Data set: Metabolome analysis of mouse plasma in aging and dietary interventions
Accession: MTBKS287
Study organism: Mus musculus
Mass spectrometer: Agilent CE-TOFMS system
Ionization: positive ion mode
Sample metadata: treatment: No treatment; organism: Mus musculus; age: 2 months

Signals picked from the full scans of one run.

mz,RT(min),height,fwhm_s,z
93.049,23.05,3.4e3,15,-
66.258,23.06,7.4e3,4,-
297.239,23.07,2.9e3,40,-
116.996,23.08,5.6e3,15,-
68.022,23.08,4.1e3,32,-
64.018,23.08,3.5e3,15,-
65.902,23.10,1.0e4,5,-
66.983,23.10,3.2e3,6,-
55.037,23.14,1.0e4,4,-
66.606,23.15,4.7e3,7,-
311.254,23.16,4.7e3,49,-
97.202,23.16,2.7e3,5,-
68.019,23.17,4.2e3,11,-
164.984,23.20,2.7e3,34,-
65.921,23.25,9.8e3,9,-
67.294,23.25,2.7e3,5,-
66.456,23.26,5.5e3,5,-
68.072,23.28,2.6e3,16,-
155.031,23.30,8.9e3,119,-
66.474,23.30,5.7e3,3,-
66.028,23.31,8.8e3,7,-
66.841,23.31,3.7e3,5,-
147.041,23.31,2.6e3,53,-
66.230,23.34,8.4e3,9,-
64.017,23.34,3.6e3,23,-
107.069,23.35,3.6e3,3,-
66.879,23.35,3.4e3,10,-
151.095,23.36,4.6e3,286,-
66.922,23.36,3.4e3,10,-
83.149,23.37,2.7e3,29,-
97.211,23.38,2.6e3,8,-
66.277,23.40,7.6e3,5,-
425.220,23.40,7.1e3,43,-
116.991,23.40,5.8e3,5,-
182.033,23.40,3.5e3,99,-
165.006,23.40,2.7e3,5,-
135.027,23.41,3.4e3,33,-
385.291,23.44,2.9e3,33,1
66.620,23.47,4.8e3,8,-
66.404,23.48,5.9e3,5,-
67.030,23.48,3.3e3,13,-
93.052,23.48,3.1e3,13,-
68.018,23.49,3.9e3,5,-
66.888,23.49,3.5e3,4,-
147.041,23.50,2.5e3,35,-
66.992,23.51,3.3e3,7,-
107.072,23.53,4.1e3,10,-
425.213,23.55,6.5e3,7,-
125.039,23.56,3.1e3,234,-
66.455,23.58,5.7e3,4,-
65.986,23.59,9.0e3,7,-
135.027,23.59,3.0e3,7,-
153.031,23.60,7.5e3,51,-
116.991,23.60,6.5e3,5,-
162.991,23.60,5.2e3,85,-
84.962,23.60,3.7e3,79,-
66.898,23.60,3.4e3,5,-
93.092,23.61,5.7e3,1631,-
97.171,23.63,4.3e3,91,-
67.314,23.65,2.6e3,6,-
135.023,23.67,3.1e3,13,-
116.997,23.68,4.4e3,5,-
107.069,23.69,3.5e3,6,-
267.228,23.69,2.6e3,24,-
297.245,23.69,2.5e3,7,-
66.296,23.70,7.3e3,11,-
66.870,23.70,3.4e3,5,-
97.212,23.71,2.8e3,5,-
66.644,23.73,4.5e3,7,-
425.213,23.74,6.8e3,7,-
87.081,23.74,3.0e3,47,-
64.019,23.75,2.9e3,5,-
107.073,23.76,3.8e3,5,-
67.030,23.76,3.2e3,7,-
135.028,23.77,3.1e3,6,-
64.017,23.80,3.8e3,43,-
457.347,23.80,2.6e3,7,-
107.069,23.81,4.0e3,25,-
93.049,23.83,3.0e3,6,-
297.239,23.87,2.6e3,6,-
66.254,23.88,7.8e3,9,-
425.220,23.88,6.7e3,10,-
66.691,23.91,4.1e3,7,-
134.997,23.94,6.2e3,117,-
66.371,23.95,6.4e3,5,-
66.926,23.95,3.3e3,6,-
135.027,23.95,3.2e3,19,-
97.216,23.95,2.5e3,7,-
69.000,23.96,4.7e3,9,-
67.233,23.96,2.9e3,5,-
68.019,23.97,4.1e3,8,-
66.230,23.98,8.1e3,4,-
67.266,24.01,2.7e3,4,-
385.291,24.03,2.8e3,19,-
297.239,24.05,3.1e3,8,-
66.028,24.07,8.7e3,5,-
65.930,24.09,9.9e3,4,-
425.213,24.11,6.9e3,23,-
75.080,24.11,6.1e3,413,-
69.000,24.13,5.0e3,5,-
